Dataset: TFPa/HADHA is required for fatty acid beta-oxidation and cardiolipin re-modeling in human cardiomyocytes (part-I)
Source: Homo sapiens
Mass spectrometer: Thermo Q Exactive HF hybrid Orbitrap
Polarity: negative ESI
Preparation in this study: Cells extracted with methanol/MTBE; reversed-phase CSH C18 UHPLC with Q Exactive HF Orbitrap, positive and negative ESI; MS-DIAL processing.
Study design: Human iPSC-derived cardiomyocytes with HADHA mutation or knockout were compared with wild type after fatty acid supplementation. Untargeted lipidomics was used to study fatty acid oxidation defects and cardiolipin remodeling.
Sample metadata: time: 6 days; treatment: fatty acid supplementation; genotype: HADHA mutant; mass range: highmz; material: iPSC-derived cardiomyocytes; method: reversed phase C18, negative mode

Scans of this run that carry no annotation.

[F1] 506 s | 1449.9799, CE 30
78.958 / 25, 152.995 / 36, 279.233 / 100, 281.248 / 21,
415.226 / 20, 433.235 / 8, 695.468 / 12, 697.483 / 12,
1449.984 / 8

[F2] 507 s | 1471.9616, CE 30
78.958 / 10, 152.995 / 22, 254.944 / 4, 279.233 / 100,
281.249 / 24, 415.227 / 11, 853.438 / 5, 855.455 / 4,
1471.958 / 13

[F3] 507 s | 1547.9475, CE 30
90.908 / 22, 123.106 / 23, 262.409 / 21, 304.237 / 100,
344.947 / 32, 436.991 / 33, 711.501 / 40, 1191.403 / 26,
1408.352 / 28

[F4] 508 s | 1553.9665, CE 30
70.500 / 25, 73.022 / 16, 83.087 / 16, 84.093 / 17,
93.523 / 21, 98.794 / 17, 152.994 / 23, 279.233 / 100,
281.249 / 31, 304.244 / 100, 1235.921 / 20

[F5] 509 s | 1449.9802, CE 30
78.958 / 28, 152.995 / 38, 279.233 / 100, 281.249 / 21,
415.225 / 14, 433.237 / 5, 695.467 / 9, 697.483 / 9,
1449.978 / 6

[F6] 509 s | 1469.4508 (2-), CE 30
96.302 / 16, 105.076 / 15, 146.504 / 13, 173.705 / 15,
224.035 / 14, 279.233 / 100, 281.247 / 20, 304.263 / 41,
345.900 / 12, 409.178 / 13, 731.352 / 16, 1420.346 / 14,
1722.899 / 13

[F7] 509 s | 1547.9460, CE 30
72.768 / 15, 72.948 / 17, 79.465 / 15, 97.797 / 19,
121.033 / 18, 129.118 / 17, 175.940 / 22, 267.373 / 20,
304.240 / 100, 319.204 / 19, 344.948 / 28, 373.553 / 20,
436.322 / 19, 551.593 / 21, 711.517 / 24, 837.388 / 20,
1008.730 / 17, 1166.526 / 19, 1245.424 / 22, 1340.484 / 23

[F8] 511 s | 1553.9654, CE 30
85.383 / 16, 89.033 / 13, 93.079 / 17, 114.596 / 17,
119.892 / 15, 149.836 / 15, 158.651 / 15, 195.757 / 16,
203.340 / 15, 279.234 / 100, 304.221 / 26, 304.259 / 84,
342.134 / 15, 712.961 / 26, 923.842 / 17, 1077.895 / 16

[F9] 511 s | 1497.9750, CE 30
152.995 / 15, 167.905 / 8, 279.233 / 100, 304.250 / 37,
309.108 / 8, 396.056 / 10, 458.905 / 8, 711.505 / 10

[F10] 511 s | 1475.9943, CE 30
78.958 / 28, 152.995 / 37, 279.233 / 100, 281.248 / 5,
307.264 / 18, 415.227 / 20, 433.236 / 7, 695.466 / 11,
723.499 / 10, 1475.991 / 8

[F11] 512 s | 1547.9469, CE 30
80.247 / 31, 202.242 / 26, 304.263 / 100, 535.926 / 27,
807.204 / 29, 929.458 / 30

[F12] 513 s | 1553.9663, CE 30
279.232 / 88, 286.160 / 22, 287.905 / 24, 304.242 / 100,
321.315 / 21, 354.799 / 32, 477.625 / 22, 479.532 / 27,
554.427 / 23, 711.566 / 31

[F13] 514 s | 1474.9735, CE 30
70.073 / 12, 78.958 / 18, 90.914 / 16, 152.995 / 60,
157.820 / 14, 279.233 / 100, 280.237 / 20, 281.246 / 17,
296.034 / 16, 304.237 / 80, 488.070 / 20, 713.707 / 33,
788.355 / 18, 876.587 / 18, 1349.123 / 17, 1474.962 / 30

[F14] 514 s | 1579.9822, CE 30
95.433 / 32, 100.648 / 37, 133.876 / 37, 152.744 / 34,
152.784 / 38, 222.580 / 31, 279.494 / 41, 304.229 / 100,
304.266 / 77, 711.525 / 55, 886.830 / 42, 970.312 / 42,
1294.828 / 43

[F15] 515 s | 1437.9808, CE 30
78.958 / 26, 152.995 / 41, 236.918 / 11, 243.281 / 10,
279.233 / 100, 288.925 / 10, 304.237 / 41, 377.916 / 12,
711.461 / 13, 868.747 / 13

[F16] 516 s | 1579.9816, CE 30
83.695 / 47, 151.768 / 56, 152.036 / 46, 294.748 / 51,
304.229 / 100, 304.269 / 98, 315.320 / 50, 629.622 / 52,
633.112 / 51, 711.600 / 84, 1287.221 / 58, 1322.878 / 54

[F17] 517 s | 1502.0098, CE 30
72.685 / 8, 78.958 / 19, 81.150 / 8, 82.036 / 8,
100.686 / 10, 152.995 / 44, 161.764 / 8, 177.105 / 9,
181.369 / 9, 182.976 / 9, 192.771 / 8, 195.963 / 10,
264.391 / 9, 279.233 / 100, 280.233 / 11, 304.222 / 10,
304.255 / 21, 305.249 / 15, 307.267 / 10, 494.422 / 9,
711.576 / 11, 1463.788 / 10

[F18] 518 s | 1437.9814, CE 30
78.958 / 55, 152.995 / 64, 267.235 / 31, 279.234 / 100,
281.250 / 20, 304.230 / 30, 711.631 / 13, 1414.707 / 15,
1417.059 / 14

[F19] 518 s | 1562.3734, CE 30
136.346 / 43, 139.871 / 36, 146.797 / 41, 304.229 / 100,
825.903 / 40

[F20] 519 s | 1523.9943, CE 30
71.105 / 18, 74.473 / 14, 88.011 / 15, 102.436 / 14,
141.293 / 17, 152.995 / 20, 155.206 / 15, 279.234 / 100,
280.237 / 17, 304.248 / 82, 419.335 / 16, 711.545 / 24,
1317.531 / 17, 1388.477 / 16

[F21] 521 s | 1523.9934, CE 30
79.424 / 8, 90.417 / 9, 119.888 / 7, 152.995 / 18,
172.837 / 10, 221.372 / 9, 233.276 / 9, 279.234 / 100,
304.239 / 48, 602.507 / 8, 1388.179 / 9, 1524.005 / 11

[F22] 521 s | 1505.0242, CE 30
78.958 / 37, 82.254 / 16, 94.685 / 18, 99.440 / 19,
99.448 / 19, 136.575 / 19, 152.995 / 39, 184.178 / 19,
220.396 / 20, 279.234 / 100, 280.236 / 42, 304.235 / 100,
518.105 / 21, 570.142 / 21, 711.502 / 28, 835.468 / 22,
975.962 / 29, 1069.928 / 20, 1148.985 / 19, 1505.015 / 26

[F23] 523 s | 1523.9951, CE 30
104.155 / 9, 137.445 / 9, 152.994 / 13, 161.536 / 10,
189.292 / 11, 190.250 / 9, 209.928 / 8, 219.280 / 8,
247.093 / 9, 279.234 / 100, 293.250 / 9, 304.258 / 43,
411.785 / 10, 713.198 / 14

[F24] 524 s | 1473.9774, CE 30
152.996 / 21, 279.233 / 100, 281.249 / 75, 304.224 / 16,
304.264 / 17, 396.896 / 9, 415.225 / 17, 499.738 / 11,
841.858 / 10, 1473.960 / 36

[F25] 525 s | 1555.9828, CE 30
95.033 / 20, 99.812 / 19, 148.887 / 22, 186.711 / 20,
233.766 / 23, 274.557 / 21, 279.232 / 28, 304.243 / 100,
1503.081 / 28

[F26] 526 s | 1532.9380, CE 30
75.739 / 38, 88.793 / 46, 89.375 / 38, 101.940 / 37,
141.704 / 38, 202.137 / 37, 202.616 / 38, 254.485 / 41,
304.233 / 100, 304.267 / 54, 310.656 / 39, 398.337 / 49,
414.880 / 43, 768.996 / 42, 1467.527 / 53

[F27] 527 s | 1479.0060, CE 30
78.958 / 68, 152.995 / 100, 279.234 / 89, 280.237 / 26,
281.249 / 29, 304.242 / 80, 363.220 / 17, 392.116 / 16,
420.769 / 18, 476.808 / 17, 542.699 / 15, 604.278 / 17

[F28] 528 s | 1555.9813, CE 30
87.706 / 21, 129.713 / 24, 279.233 / 100, 281.247 / 41,
304.265 / 46, 750.251 / 24, 918.174 / 24, 1316.369 / 28

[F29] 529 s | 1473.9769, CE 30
78.958 / 13, 152.995 / 28, 254.944 / 5, 279.233 / 100,
281.249 / 70, 304.234 / 4, 415.226 / 11, 417.242 / 5,
855.455 / 17, 1473.977 / 19

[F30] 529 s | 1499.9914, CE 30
72.076 / 10, 152.994 / 22, 279.233 / 100, 281.247 / 27,
304.245 / 61, 307.266 / 17, 423.955 / 13, 504.530 / 14,
556.858 / 13, 713.401 / 20, 727.817 / 13, 753.765 / 15

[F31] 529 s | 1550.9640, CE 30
93.659 / 20, 131.755 / 21, 206.538 / 20, 279.236 / 20,
304.240 / 100, 326.934 / 20, 340.901 / 21, 416.837 / 23,
454.126 / 25, 616.315 / 21, 691.887 / 24

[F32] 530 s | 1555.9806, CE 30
79.467 / 16, 152.995 / 31, 166.206 / 16, 279.233 / 70,
281.249 / 73, 304.241 / 100, 340.170 / 20, 417.582 / 18,
460.462 / 20, 600.326 / 21

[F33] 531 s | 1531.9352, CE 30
89.066 / 22, 116.117 / 23, 122.467 / 22, 138.780 / 22,
271.009 / 26, 272.795 / 22, 279.234 / 50, 281.251 / 34,
304.232 / 100, 304.268 / 28, 411.688 / 28, 659.790 / 28,
711.535 / 40, 876.143 / 27, 1123.813 / 24

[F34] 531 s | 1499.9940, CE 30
78.958 / 8, 152.995 / 30, 279.233 / 100, 281.249 / 28,
300.748 / 7, 304.247 / 36, 307.264 / 8, 415.224 / 7,
558.473 / 6, 711.527 / 7, 825.462 / 6, 855.429 / 8,
1036.218 / 8, 1494.917 / 7, 1499.983 / 6

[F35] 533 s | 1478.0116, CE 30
78.958 / 44, 152.995 / 56, 279.233 / 100, 281.249 / 45,
304.246 / 9, 305.250 / 12, 307.264 / 18, 309.280 / 10,
415.228 / 17, 433.236 / 7, 697.485 / 12, 723.493 / 9,
1477.992 / 10

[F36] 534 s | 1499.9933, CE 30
78.958 / 9, 89.972 / 5, 152.995 / 47, 174.878 / 6,
279.233 / 100, 281.249 / 55, 288.341 / 7, 304.231 / 23,
305.250 / 8, 307.265 / 23, 325.689 / 6, 680.834 / 7,
1450.834 / 7, 1500.003 / 21

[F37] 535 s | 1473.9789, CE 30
152.995 / 23, 180.960 / 17, 279.234 / 100, 281.249 / 67,
304.259 / 68, 313.693 / 15, 540.547 / 15, 560.870 / 17,
959.468 / 18, 1116.396 / 19, 1219.309 / 17, 1473.987 / 26

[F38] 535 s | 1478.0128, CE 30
78.958 / 46, 152.995 / 63, 279.233 / 100, 281.249 / 54,
304.238 / 11, 305.249 / 19, 307.267 / 17, 415.223 / 17,
417.241 / 10, 695.463 / 4, 697.491 / 8, 723.497 / 14

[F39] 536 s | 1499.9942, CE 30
72.040 / 10, 152.995 / 45, 179.059 / 9, 254.943 / 10,
279.233 / 100, 280.276 / 9, 281.248 / 66, 304.238 / 53,
304.275 / 12, 305.248 / 17, 307.265 / 13, 338.019 / 9,
712.979 / 16, 1059.107 / 10, 1282.589 / 11

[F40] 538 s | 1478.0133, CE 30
78.958 / 60, 152.995 / 64, 279.232 / 100, 281.248 / 74,
298.106 / 6, 304.225 / 18, 305.249 / 22, 307.264 / 9,
415.228 / 24, 417.240 / 6, 433.238 / 6, 697.483 / 20,
711.591 / 6, 723.505 / 9, 726.408 / 6, 1238.583 / 6,
1478.003 / 12

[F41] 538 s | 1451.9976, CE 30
78.958 / 57, 152.995 / 55, 279.233 / 100, 281.249 / 63,
304.237 / 50, 415.226 / 13, 697.491 / 13, 754.527 / 11,
1451.976 / 13

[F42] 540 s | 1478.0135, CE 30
78.958 / 52, 152.995 / 79, 224.206 / 11, 279.235 / 100,
281.248 / 86, 304.228 / 23, 305.250 / 14, 356.869 / 11,
619.835 / 11, 692.570 / 11, 723.503 / 11, 769.226 / 10,
792.635 / 10, 1221.219 / 11, 1478.007 / 13

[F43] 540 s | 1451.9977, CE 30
78.958 / 59, 86.923 / 12, 96.000 / 12, 120.884 / 12,
126.073 / 13, 152.995 / 97, 279.234 / 100, 281.250 / 95,
304.230 / 68, 694.340 / 14, 697.485 / 17, 701.850 / 14,
712.522 / 24, 934.110 / 15

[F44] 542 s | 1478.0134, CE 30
78.958 / 22, 111.883 / 22, 139.087 / 21, 152.995 / 38,
279.232 / 30, 281.249 / 77, 304.257 / 100

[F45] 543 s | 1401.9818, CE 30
78.958 / 25, 113.851 / 15, 152.995 / 70, 253.220 / 18,
255.233 / 100, 258.925 / 15, 281.249 / 99, 304.245 / 76,
304.847 / 16, 438.717 / 15, 711.573 / 28, 1401.963 / 20

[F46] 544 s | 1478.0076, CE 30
78.958 / 19, 152.995 / 61, 279.233 / 54, 281.248 / 100,
304.241 / 71, 318.948 / 14, 333.358 / 16, 347.875 / 13,
712.819 / 18, 1238.218 / 15

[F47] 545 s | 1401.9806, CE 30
78.958 / 21, 152.995 / 63, 255.233 / 100, 279.231 / 17,
281.248 / 45, 304.231 / 51, 304.272 / 24, 712.290 / 12,
1209.947 / 12

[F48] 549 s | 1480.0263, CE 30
78.958 / 42, 152.995 / 53, 279.233 / 100, 281.249 / 57,
304.232 / 23, 307.264 / 21, 309.281 / 22, 348.185 / 5,
415.225 / 22, 417.240 / 6, 531.859 / 5, 697.480 / 10,
711.594 / 6, 725.511 / 8, 740.073 / 5, 765.532 / 5,
1183.149 / 5, 1480.006 / 8

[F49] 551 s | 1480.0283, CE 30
78.958 / 45, 152.995 / 78, 279.233 / 93, 281.249 / 100,
304.230 / 20, 304.270 / 12, 307.265 / 12, 309.281 / 28,
359.352 / 7, 415.223 / 9, 725.519 / 9, 1480.015 / 7

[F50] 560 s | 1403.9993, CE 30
78.958 / 33, 80.981 / 5, 152.995 / 33, 255.233 / 100,
281.247 / 43, 301.970 / 5, 304.232 / 25, 372.917 / 6,
391.225 / 22, 673.481 / 21, 887.936 / 5

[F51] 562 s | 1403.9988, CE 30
78.958 / 27, 152.995 / 39, 255.233 / 100, 281.249 / 48,
304.227 / 10, 304.265 / 10, 391.225 / 19, 553.744 / 5,
614.003 / 5, 673.482 / 21, 792.413 / 5, 916.266 / 5

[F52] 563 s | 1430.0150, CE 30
78.958 / 43, 121.997 / 6, 152.995 / 49, 222.013 / 7,
255.234 / 58, 281.248 / 100, 304.244 / 40, 437.212 / 7,
673.480 / 8, 699.491 / 8, 712.436 / 9, 1430.003 / 10

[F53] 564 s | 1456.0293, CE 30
73.885 / 5, 78.958 / 23, 128.967 / 5, 152.995 / 35,
281.248 / 100, 282.095 / 6, 304.241 / 27, 417.242 / 7,
450.301 / 6, 1026.356 / 6, 1099.771 / 5, 1205.878 / 6

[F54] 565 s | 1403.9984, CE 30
78.958 / 29, 152.995 / 40, 255.233 / 100, 281.248 / 46,
304.232 / 14, 391.227 / 16, 673.481 / 21, 711.584 / 4,
1404.014 / 6

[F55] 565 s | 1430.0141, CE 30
78.958 / 31, 152.995 / 43, 255.233 / 58, 281.249 / 100,
304.220 / 8, 304.256 / 28, 391.227 / 7, 673.482 / 11,
699.499 / 9, 722.638 / 7, 1430.002 / 25

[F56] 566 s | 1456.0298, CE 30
78.958 / 21, 152.995 / 39, 279.231 / 6, 281.249 / 100,
283.264 / 4, 304.238 / 19, 417.243 / 13, 699.492 / 17,
711.627 / 4

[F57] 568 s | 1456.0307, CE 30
78.958 / 25, 152.995 / 44, 244.246 / 6, 281.248 / 100,
304.268 / 12, 314.714 / 7, 417.239 / 10, 731.058 / 6,
1456.018 / 7

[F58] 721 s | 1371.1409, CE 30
131.088 / 27, 232.151 / 21, 304.259 / 100, 364.967 / 23,
392.044 / 21, 437.183 / 19, 917.038 / 21, 984.738 / 41,
1239.038 / 84

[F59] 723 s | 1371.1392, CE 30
131.089 / 14, 304.230 / 31, 392.952 / 13, 467.316 / 13,
481.200 / 13, 711.801 / 20, 712.143 / 17, 848.041 / 15,
984.741 / 19, 1239.050 / 100

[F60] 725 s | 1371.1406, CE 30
304.232 / 70, 325.786 / 19, 772.515 / 16, 984.759 / 21,
1058.957 / 21, 1059.404 / 18, 1204.389 / 18, 1239.031 / 100

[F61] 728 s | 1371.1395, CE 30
99.869 / 15, 131.088 / 14, 142.900 / 11, 159.021 / 11,
161.933 / 12, 304.257 / 52, 566.998 / 12, 1153.348 / 13,
1239.042 / 100

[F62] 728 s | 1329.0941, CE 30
152.130 / 18, 304.233 / 41, 351.687 / 21, 447.481 / 20,
566.689 / 27, 711.709 / 24, 984.748 / 28, 1239.044 / 100

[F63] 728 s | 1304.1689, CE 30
112.025 / 35, 116.054 / 29, 304.229 / 100, 475.341 / 37,
478.981 / 38, 676.459 / 34, 711.765 / 53, 1077.789 / 39,
1256.388 / 45
